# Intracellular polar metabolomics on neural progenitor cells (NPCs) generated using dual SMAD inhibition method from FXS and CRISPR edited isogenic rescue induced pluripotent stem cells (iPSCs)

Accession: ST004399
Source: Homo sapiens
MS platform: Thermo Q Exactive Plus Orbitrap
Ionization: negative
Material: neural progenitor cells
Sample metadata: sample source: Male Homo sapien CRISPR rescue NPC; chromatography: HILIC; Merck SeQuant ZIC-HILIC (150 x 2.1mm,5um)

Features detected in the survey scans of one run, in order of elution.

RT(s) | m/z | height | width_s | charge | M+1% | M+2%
718 | 562.858 | 3.7e5 | 39 | 1 | 30 | -
719 | 170.996 | 3.9e5 | 77 | - | - | -
719 | 388.892 | 1.6e5 | 42 | - | - | -
719 | 254.884 | 7.8e4 | 36 | - | - | -
720 | 486.878 | 2.0e5 | 34 | 1 | 20 | -
722 | 640.836 | 1.2e5 | 51 | 1 | 37 | 30
722 | 564.856 | 9.1e4 | 49 | - | - | -
724 | 200.094 | 1.1e5 | 51 | - | - | -
724 | 176.046 | 9.7e4 | 22 | - | - | -
724 | 133.059 | 9.5e4 | 9 | - | - | -
724 | 156.056 | 7.6e4 | 12 | - | - | -
724 | 212.094 | 7.3e4 | 9 | - | - | -
724 | 89.013 | 7.3e4 | 9 | - | - | -
724 | 213.078 | 7.3e4 | 22 | - | - | -
724 | 411.090 | 1.3e5 | 58 | - | - | -
725 | 237.124 | 5.5e5 | 70 | - | - | -
725 | 544.848 | 1.0e5 | 54 | - | - | -
725 | 226.029 | 8.4e4 | 7 | - | - | -
725 | 203.093 | 7.9e4 | 12 | - | - | -
727 | 208.934 | 6.7e5 | 58 | - | - | -
728 | 293.176 | 2.1e5 | 69 | - | - | -
728 | 94.976 | 1.4e5 | 20 | - | - | -
728 | 466.870 | 1.4e5 | 43 | - | - | -
728 | 134.041 | 1.1e5 | 14 | - | - | -
728 | 194.939 | 1.1e5 | 29 | - | - | -
728 | 134.051 | 9.1e4 | 19 | - | - | -
728 | 172.949 | 8.9e4 | 25 | - | - | -
730 | 209.934 | 7.8e4 | 26 | - | - | -
731 | 192.087 | 4.3e5 | 64 | - | - | -
731 | 370.869 | 3.0e5 | 27 | 1 | 26 | -
731 | 94.992 | 2.9e5 | 10 | - | - | -
731 | 286.912 | 2.8e5 | 25 | - | - | -
731 | 210.931 | 2.7e5 | 58 | - | - | -
732 | 122.035 | 8.2e5 | 14 | - | - | -
732 | 108.019 | 4.9e5 | 13 | - | - | -
732 | 107.024 | 4.1e5 | 14 | - | - | -
732 | 135.030 | 2.2e5 | 51 | - | - | -
732 | 94.003 | 2.0e5 | 6 | - | - | -
732 | 294.889 | 1.5e5 | 24 | - | - | -
732 | 178.061 | 1.4e5 | 12 | - | - | -
732 | 138.030 | 1.4e5 | 12 | - | - | -
732 | 135.067 | 1.0e5 | 10 | - | - | -
732 | 134.071 | 1.0e5 | 12 | - | - | -
732 | 185.046 | 9.8e4 | 13 | - | - | -
732 | 164.082 | 9.5e4 | 22 | - | - | -
732 | 165.077 | 9.2e4 | 12 | - | - | -
732 | 232.084 | 8.7e4 | 3 | - | - | -
732 | 149.035 | 8.6e4 | 13 | - | - | -
732 | 118.004 | 8.6e4 | 6 | - | - | -
732 | 203.057 | 8.5e4 | 7 | - | - | -
732 | 212.094 | 8.4e4 | 7 | - | - | -
732 | 89.013 | 7.9e4 | 13 | - | - | -
732 | 199.073 | 7.8e4 | 6 | - | - | -
734 | 293.891 | 2.5e5 | 25 | - | - | -
734 | 311.902 | 1.5e5 | 25 | - | - | -
734 | 134.052 | 1.0e5 | 7 | - | - | -
734 | 172.964 | 8.6e4 | 9 | - | - | -
734 | 234.921 | 2.4e5 | 20 | - | - | -
735 | 174.954 | 8.2e5 | 26 | - | - | -
735 | 310.902 | 7.9e5 | 25 | - | - | -
735 | 155.946 | 4.7e5 | 25 | - | - | -
735 | 156.943 | 3.3e5 | 26 | - | - | -
735 | 172.951 | 1.0e5 | 9 | - | - | -
737 | 133.050 | 4.7e5 | 43 | - | - | -
737 | 312.900 | 1.2e5 | 19 | - | - | -
737 | 288.909 | 1.1e5 | 23 | - | - | -
737 | 172.950 | 8.9e4 | 12 | - | - | -
737 | 233.924 | 3.4e5 | 23 | - | - | -
740 | 319.064 | 7.8e4 | 6 | - | - | -
741 | 94.976 | 1.3e5 | 12 | - | - | -
741 | 134.051 | 9.6e4 | 13 | - | - | -
741 | 328.925 | 7.3e4 | 56 | 1 | 15 | -
743 | 94.992 | 3.3e5 | 7 | - | - | -
744 | 94.976 | 1.5e5 | 13 | - | - | -
744 | 134.041 | 1.1e5 | 23 | - | - | -
744 | 458.007 | 1.3e5 | 19 | - | - | -
744 | 461.991 | 7.4e4 | 9 | 1 | 18 | -
745 | 320.088 | 2.0e5 | 16 | - | - | -
747 | 94.992 | 3.2e5 | 10 | - | - | -
747 | 165.018 | 9.3e4 | 279 | - | - | -
748 | 381.032 | 1.2e5 | 13 | - | - | -
748 | 134.041 | 9.9e4 | 12 | - | - | -
748 | 134.051 | 9.9e4 | 14 | - | - | -
748 | 198.040 | 7.5e4 | 14 | - | - | -
749 | 362.019 | 4.1e5 | 14 | 1 | 12 | -
750 | 196.061 | 7.3e5 | 16 | 1 | 11 | -
750 | 172.061 | 6.2e5 | 14 | - | - | -
750 | 173.008 | 3.8e5 | 16 | - | - | -
750 | 128.526 | 2.9e5 | 13 | - | - | -
750 | 80.016 | 2.3e5 | 16 | - | - | -
750 | 342.032 | 2.0e5 | 17 | - | - | -
750 | 75.513 | 1.2e5 | 16 | - | - | -
750 | 137.532 | 1.2e5 | 10 | - | - | -
750 | 112.011 | 9.9e4 | 17 | - | - | -
750 | 358.010 | 7.9e4 | 19 | - | - | -
750 | 209.009 | 7.2e4 | 13 | - | - | -
750 | 641.133 | 7.9e5 | 10 | 1 | 25 | 7
750 | 649.119 | 1.3e5 | 10 | 1 | 26 | -
750 | 321.057 | 8.0e4 | 13 | - | - | -
751 | 663.117 | 6.9e5 | 13 | 1 | 22 | 5
751 | 441.985 | 1.9e5 | 13 | 1 | 15 | -
751 | 320.026 | 1.0e5 | 14 | - | - | -
751 | 679.081 | 9.3e4 | 16 | - | - | -
751 | 320.104 | 8.9e4 | 16 | - | - | -
753 | 146.045 | 5.6e5 | 14 | - | - | -
753 | 419.988 | 2.4e5 | 13 | 1 | 23 | -
753 | 323.070 | 2.0e5 | 16 | - | - | -
753 | 320.037 | 2.0e5 | 14 | - | - | -
753 | 302.029 | 1.4e5 | 14 | - | - | -
753 | 319.883 | 1.1e5 | 14 | - | - | -
753 | 320.099 | 9.5e4 | 13 | - | - | -
753 | 685.087 | 9.4e4 | 16 | 1 | 36 | 22
753 | 398.039 | 8.9e4 | 16 | - | - | -
753 | 240.041 | 8.6e4 | 9 | - | - | -
753 | 258.062 | 8.5e4 | 16 | 1 | 11 | -
753 | 157.030 | 8.3e4 | 90 | - | - | -
753 | 199.073 | 7.3e4 | 7 | - | - | -
753 | 118.021 | 7.2e4 | 36 | - | - | -
753 | 320.047 | 3.5e5 | 16 | - | - | -
753 | 447.943 | 8.3e4 | 19 | - | - | -
754 | 320.032 | 1.2e5 | 14 | - | - | -
754 | 328.048 | 1.1e5 | 16 | 1 | 10 | -
754 | 343.048 | 8.3e4 | 20 | 1 | 20 | -
754 | 302.024 | 7.5e4 | 13 | - | - | -
754 | 501.017 | 1.2e5 | 19 | - | - | -
756 | 440.009 | 1.2e5 | 19 | 1 | 17 | -
756 | 502.014 | 4.8e5 | 19 | 1 | 20 | 6
756 | 423.040 | 1.2e5 | 20 | - | - | -
757 | 342.044 | 6.1e5 | 20 | - | - | -
757 | 424.037 | 4.3e5 | 19 | 1 | 15 | -
757 | 94.992 | 3.7e5 | 7 | - | - | -
757 | 364.014 | 7.5e4 | 22 | 1 | 26 | -
757 | 579.992 | 1.3e5 | 20 | 1 | 30 | 14
757 | 364.026 | 8.1e4 | 10 | - | - | -
761 | 133.050 | 5.1e5 | 45 | - | - | -
761 | 174.946 | 2.4e5 | 79 | - | - | -
761 | 178.062 | 1.2e5 | 49 | - | - | -
761 | 146.054 | 1.1e5 | 26 | - | - | -
761 | 234.914 | 1.1e5 | 19 | - | - | -
761 | 134.041 | 1.1e5 | 17 | - | - | -
761 | 137.046 | 1.0e5 | 7 | - | - | -
761 | 132.019 | 9.3e4 | 23 | - | - | -
761 | 135.019 | 8.7e4 | 7 | - | - | -
761 | 153.030 | 8.1e4 | 7 | - | - | -
761 | 84.019 | 8.0e4 | 10 | - | - | -
761 | 135.011 | 7.9e4 | 23 | - | - | -
761 | 118.003 | 7.2e4 | 7 | - | - | -
762 | 265.148 | 1.6e5 | 22 | 1 | 14 | -
762 | 485.135 | 8.3e4 | 17 | 1 | 28 | 13
762 | 474.843 | 7.2e4 | 14 | 1 | 35 | 20
763 | 339.200 | 2.1e5 | 18 | 1 | 21 | 4
763 | 411.090 | 1.2e5 | 19 | 1 | 20 | -
763 | 499.150 | 7.8e4 | 17 | 1 | 26 | -
763 | 311.169 | 5.2e5 | 20 | 1 | 18 | 4
763 | 325.184 | 4.8e5 | 22 | 1 | 19 | 5
763 | 562.858 | 2.2e5 | 13 | - | - | -
763 | 297.153 | 2.0e5 | 20 | 1 | 18 | 4
764 | 208.934 | 5.5e5 | 23 | - | - | -
764 | 202.942 | 4.7e5 | 14 | - | - | -
764 | 139.006 | 2.2e5 | 211 | - | - | -
764 | 204.938 | 1.9e5 | 14 | - | - | -
764 | 229.954 | 1.2e5 | 12 | - | - | -
764 | 252.924 | 1.1e5 | 17 | - | - | -
764 | 124.006 | 9.1e4 | 13 | - | - | -
766 | 115.910 | 1.5e5 | 13 | - | - | -
766 | 106.980 | 8.8e4 | 82 | - | - | -
766 | 136.949 | 7.5e4 | 13 | - | - | -
769 | 175.024 | 1.1e5 | 74 | - | - | -
770 | 311.902 | 1.9e5 | 186 | - | - | -
770 | 94.976 | 1.5e5 | 25 | - | - | -
771 | 134.041 | 1.2e5 | 25 | - | - | -
771 | 134.051 | 1.0e5 | 19 | - | - | -
771 | 172.951 | 9.6e4 | 6 | - | - | -
771 | 134.042 | 8.2e4 | 7 | - | - | -
771 | 126.019 | 7.8e4 | 52 | - | - | -
773 | 118.021 | 1.5e5 | 9 | - | - | -
774 | 172.969 | 1.4e5 | 85 | - | - | -
776 | 156.943 | 4.5e5 | 181 | - | - | -
776 | 234.921 | 3.5e5 | 173 | - | - | -
777 | 155.946 | 6.6e5 | 185 | - | - | -
777 | 74.992 | 4.8e5 | 22 | - | - | -
777 | 195.085 | 1.7e5 | 22 | - | - | -
777 | 134.071 | 1.1e5 | 46 | - | - | -
777 | 124.006 | 9.4e4 | 16 | - | - | -
777 | 218.068 | 7.3e4 | 19 | - | - | -
779 | 192.087 | 7.9e5 | 68 | - | - | -
779 | 94.976 | 1.8e5 | 17 | - | - | -
779 | 156.077 | 1.5e5 | 20 | - | - | -
780 | 94.992 | 3.9e5 | 22 | - | - | -
780 | 174.961 | 2.9e5 | 181 | - | - | -
780 | 215.093 | 7.6e4 | 10 | - | - | -
780 | 217.073 | 7.5e4 | 27 | - | - | -
780 | 219.088 | 7.5e4 | 9 | - | - | -
780 | 172.051 | 7.2e4 | 27 | - | - | -
782 | 369.198 | 1.3e5 | 14 | - | - | -
782 | 132.019 | 1.1e5 | 23 | - | - | -
782 | 213.084 | 9.2e4 | 19 | - | - | -
782 | 193.090 | 8.1e4 | 27 | - | - | -
783 | 156.951 | 8.7e4 | 79 | - | - | -
784 | 133.051 | 5.7e5 | 27 | - | - | -
784 | 140.045 | 1.3e5 | 19 | - | - | -
784 | 137.046 | 1.2e5 | 13 | - | - | -
784 | 158.035 | 1.0e5 | 27 | - | - | -
784 | 104.024 | 9.3e4 | 6 | - | - | -
784 | 203.093 | 9.2e4 | 20 | - | - | -
784 | 79.029 | 8.3e4 | 6 | - | - | -
784 | 153.030 | 8.2e4 | 20 | - | - | -
784 | 154.061 | 8.2e4 | 19 | - | - | -
784 | 174.101 | 8.1e4 | 17 | - | - | -
784 | 180.077 | 7.2e4 | 16 | - | - | -
787 | 233.924 | 5.3e5 | 173 | - | - | -
790 | 94.976 | 1.4e5 | 7 | - | - | -
790 | 172.949 | 1.2e5 | 22 | - | - | -
792 | 133.051 | 8.2e5 | 4 | - | - | -
792 | 124.050 | 5.2e5 | 35 | - | - | -
792 | 107.043 | 4.5e5 | 35 | - | - | -
792 | 144.056 | 3.4e5 | 52 | - | - | -
792 | 210.078 | 2.1e5 | 33 | - | - | -
792 | 133.059 | 1.8e5 | 51 | - | - | -
792 | 228.089 | 1.8e5 | 3 | - | - | -
792 | 162.078 | 1.8e5 | 13 | - | - | -
792 | 135.019 | 1.7e5 | 12 | - | - | -
792 | 98.035 | 1.5e5 | 43 | - | - | -
792 | 225.089 | 1.5e5 | 9 | - | - | -
792 | 158.035 | 1.4e5 | 13 | - | - | -
792 | 204.088 | 1.4e5 | 14 | - | - | -
792 | 135.067 | 1.4e5 | 14 | - | - | -
792 | 155.035 | 1.4e5 | 10 | - | - | -
792 | 151.061 | 1.3e5 | 9 | - | - | -
792 | 95.012 | 1.3e5 | 36 | - | - | -
792 | 191.093 | 1.3e5 | 14 | - | - | -
792 | 169.051 | 1.2e5 | 35 | - | - | -
792 | 165.077 | 1.2e5 | 35 | - | - | -
792 | 76.003 | 1.2e5 | 22 | - | - | -
792 | 142.040 | 1.2e5 | 32 | - | - | -
792 | 243.100 | 1.2e5 | 9 | - | - | -
792 | 229.084 | 1.1e5 | 3 | - | - | -
792 | 138.019 | 1.1e5 | 359 | - | - | -
792 | 199.073 | 1.1e5 | 35 | - | - | -
792 | 134.041 | 1.0e5 | 14 | - | - | -
792 | 213.078 | 9.8e4 | 42 | - | - | -
792 | 255.100 | 9.7e4 | 29 | - | - | -
792 | 226.073 | 9.6e4 | 22 | - | - | -
792 | 230.105 | 9.4e4 | 9 | - | - | -
792 | 177.041 | 9.3e4 | 42 | - | - | -
792 | 240.089 | 8.8e4 | 24 | - | - | -
792 | 215.057 | 8.7e4 | 7 | - | - | -
792 | 165.040 | 8.6e4 | 69 | - | - | -
792 | 223.073 | 8.1e4 | 4 | - | - | -
792 | 232.084 | 8.0e4 | 23 | - | - | -
792 | 162.041 | 7.8e4 | 16 | - | - | -
792 | 221.067 | 7.7e4 | 4 | - | - | -
792 | 220.084 | 7.7e4 | 4 | - | - | -
792 | 152.034 | 7.4e4 | 78 | - | - | -
792 | 167.057 | 7.2e4 | 19 | - | - | -
792 | 115.029 | 7.2e4 | 7 | - | - | -
793 | 200.094 | 1.4e5 | 27 | - | - | -
795 | 133.050 | 4.6e5 | 6 | - | - | -
795 | 293.891 | 2.8e5 | 186 | - | - | -
795 | 89.013 | 1.2e5 | 35 | - | - | -
795 | 134.041 | 1.0e5 | 16 | - | - | -
795 | 192.911 | 9.3e4 | 61 | - | - | -
796 | 272.884 | 2.3e5 | 59 | - | - | -
796 | 94.976 | 1.5e5 | 17 | - | - | -
796 | 212.057 | 7.2e4 | 6 | - | - | -
797 | 371.869 | 7.8e4 | 178 | - | - | -
799 | 74.992 | 4.3e5 | 4 | - | - | -
800 | 133.050 | 5.0e5 | 7 | - | - | -
800 | 195.905 | 2.4e5 | 64 | - | - | -
800 | 134.052 | 1.0e5 | 7 | - | - | -
802 | 179.034 | 8.2e4 | 51 | - | - | -
803 | 134.049 | 2.7e5 | 6 | - | - | -
805 | 294.888 | 2.0e5 | 188 | - | - | -
805 | 94.983 | 1.4e5 | 9 | - | - | -
805 | 341.109 | 7.8e5 | 4 | 1 | 14 | 3
806 | 74.992 | 4.8e5 | 14 | - | - | -
806 | 134.041 | 1.1e5 | 9 | - | - | -
806 | 131.044 | 9.4e4 | 120 | - | - | -
806 | 118.004 | 7.5e4 | 12 | - | - | -
808 | 133.050 | 6.1e5 | 16 | - | - | -
808 | 174.066 | 1.6e5 | 64 | - | - | -
808 | 117.928 | 1.4e5 | 65 | - | - | -
808 | 96.055 | 1.4e5 | 88 | - | - | -
808 | 151.061 | 1.3e5 | 7 | - | - | -
808 | 164.082 | 1.3e5 | 110 | - | - | -
808 | 76.003 | 1.2e5 | 13 | - | - | -
808 | 172.949 | 1.1e5 | 10 | - | - | -
808 | 84.019 | 9.2e4 | 14 | - | - | -
808 | 190.062 | 8.8e4 | 42 | - | - | -
808 | 79.029 | 8.4e4 | 12 | - | - | -
808 | 155.035 | 8.2e4 | 9 | - | - | -
808 | 153.066 | 8.2e4 | 22 | - | - | -
808 | 199.073 | 7.4e4 | 9 | - | - | -
808 | 137.071 | 7.4e4 | 223 | - | - | -
810 | 114.932 | 1.9e5 | 12 | - | - | -
810 | 212.937 | 7.5e4 | 158 | - | - | -
812 | 172.950 | 1.1e5 | 17 | - | - | -
812 | 134.041 | 9.5e4 | 9 | - | - | -
813 | 288.909 | 1.3e5 | 152 | - | - | -
816 | 134.052 | 1.2e5 | 14 | - | - | -
821 | 133.050 | 6.2e5 | 20 | 1 | 11 | -
821 | 161.082 | 1.6e5 | 6 | - | - | -
821 | 142.040 | 1.1e5 | 17 | - | - | -
821 | 134.041 | 9.4e4 | 6 | - | - | -
821 | 172.051 | 8.6e4 | 6 | - | - | -
821 | 221.067 | 8.0e4 | 4 | - | - | -
821 | 109.941 | 7.7e4 | 62 | - | - | -
821 | 181.050 | 7.2e4 | 182 | - | - | -
822 | 94.976 | 1.5e5 | 23 | - | - | -
823 | 180.066 | 7.5e4 | 23 | - | - | -
826 | 134.051 | 1.0e5 | 9 | - | - | -
828 | 210.931 | 2.3e5 | 168 | - | - | -
831 | 133.051 | 5.3e5 | 13 | 1 | 16 | -
831 | 133.040 | 2.6e5 | 22 | - | - | -
831 | 134.041 | 1.1e5 | 10 | - | - | -
831 | 172.949 | 1.1e5 | 16 | - | - | -
831 | 155.036 | 1.0e5 | 16 | - | - | -
831 | 165.040 | 8.4e4 | 30 | - | - | -
834 | 110.043 | 1.2e5 | 35 | - | - | -
834 | 172.964 | 9.5e4 | 10 | - | - | -
834 | 153.066 | 8.0e4 | 29 | - | - | -
835 | 94.992 | 5.2e5 | 10 | - | - | -
835 | 94.976 | 1.4e5 | 19 | - | - | -
835 | 138.030 | 1.4e5 | 49 | - | - | -
835 | 162.030 | 1.2e5 | 81 | - | - | -
835 | 158.071 | 1.2e5 | 91 | - | - | -
835 | 132.019 | 1.1e5 | 23 | - | - | -
835 | 153.030 | 8.6e4 | 26 | - | - | -
835 | 137.046 | 8.4e4 | 22 | - | - | -
835 | 180.077 | 7.9e4 | 32 | - | - | -
835 | 84.019 | 7.4e4 | 13 | - | - | -
837 | 133.051 | 5.4e5 | 9 | - | - | -
837 | 90.008 | 5.1e5 | 27 | - | - | -
837 | 107.024 | 4.7e5 | 42 | - | - | -
837 | 119.024 | 3.4e5 | 26 | - | - | -
837 | 160.051 | 3.3e5 | 22 | - | - | -
837 | 146.035 | 3.0e5 | 26 | - | - | -
837 | 173.082 | 2.2e5 | 77 | - | - | -
837 | 188.057 | 1.8e5 | 27 | - | - | -
837 | 108.055 | 1.6e5 | 49 | - | - | -
837 | 213.089 | 1.5e5 | 26 | - | - | -
837 | 89.013 | 1.3e5 | 26 | - | - | -
837 | 119.060 | 1.3e5 | 26 | - | - | -
837 | 156.056 | 1.2e5 | 17 | - | - | -
837 | 158.035 | 1.2e5 | 23 | - | - | -
837 | 211.073 | 1.2e5 | 27 | - | - | -
837 | 199.073 | 9.6e4 | 26 | - | - | -
837 | 151.061 | 9.5e4 | 26 | - | - | -
837 | 176.082 | 8.3e4 | 20 | - | - | -
837 | 174.041 | 7.8e4 | 7 | - | - | -
837 | 104.024 | 7.6e4 | 14 | - | - | -
838 | 158.046 | 2.1e5 | 27 | - | - | -
838 | 150.030 | 1.9e5 | 22 | - | - | -
838 | 185.046 | 9.1e4 | 29 | - | - | -
838 | 213.078 | 8.6e4 | 35 | - | - | -
838 | 217.073 | 7.9e4 | 16 | - | - | -
838 | 118.004 | 7.7e4 | 12 | - | - | -
839 | 370.869 | 2.9e5 | 184 | - | - | -
839 | 254.982 | 8.2e4 | 13 | - | - | -
839 | 218.068 | 8.1e4 | 27 | - | - | -
841 | 108.019 | 5.3e5 | 42 | - | - | -
841 | 94.003 | 1.7e5 | 20 | - | - | -
841 | 94.976 | 1.6e5 | 13 | - | - | -
841 | 205.072 | 1.3e5 | 29 | - | - | -
841 | 172.950 | 1.2e5 | 17 | - | - | -
841 | 76.003 | 8.8e4 | 14 | - | - | -
841 | 100.003 | 8.6e4 | 78 | - | - | -
842 | 133.050 | 6.5e5 | 9 | - | - | -
842 | 134.041 | 1.1e5 | 27 | - | - | -
842 | 191.093 | 9.9e4 | 29 | - | - | -
842 | 189.041 | 7.5e4 | 17 | - | - | -
843 | 286.912 | 2.6e5 | 160 | - | - | -
844 | 135.944 | 7.2e5 | 168 | - | - | -
844 | 312.899 | 1.3e5 | 184 | - | - | -
845 | 74.992 | 4.8e5 | 35 | - | - | -
845 | 137.939 | 3.0e5 | 159 | - | - | -
845 | 134.051 | 1.0e5 | 40 | - | - | -
847 | 150.055 | 7.5e4 | 114 | - | - | -
850 | 133.050 | 5.1e5 | 65 | - | - | -
850 | 172.051 | 1.1e5 | 6 | - | - | -
850 | 177.041 | 1.0e5 | 6 | - | - | -
850 | 142.040 | 9.6e4 | 6 | - | - | -
850 | 155.035 | 9.5e4 | 7 | - | - | -
850 | 158.071 | 8.4e4 | 9 | - | - | -
850 | 217.073 | 7.6e4 | 7 | - | - | -
852 | 172.965 | 9.6e4 | 16 | - | - | -
854 | 94.992 | 5.8e5 | 23 | - | - | -
855 | 172.949 | 1.2e5 | 16 | - | - | -
855 | 134.041 | 9.2e4 | 13 | - | - | -
857 | 74.992 | 4.7e5 | 12 | - | - | -
858 | 172.965 | 8.3e4 | 6 | - | - | -
858 | 89.013 | 8.1e4 | 17 | - | - | -
860 | 217.073 | 7.5e4 | 10 | - | - | -
864 | 172.950 | 1.0e5 | 22 | - | - | -
865 | 152.001 | 8.5e4 | 17 | - | - | -
867 | 137.046 | 7.6e4 | 23 | - | - | -
868 | 156.951 | 7.2e4 | 75 | - | - | -
870 | 94.992 | 6.0e5 | 6 | - | - | -
871 | 154.061 | 7.3e4 | 16 | - | - | -
874 | 134.041 | 1.0e5 | 10 | - | - | -
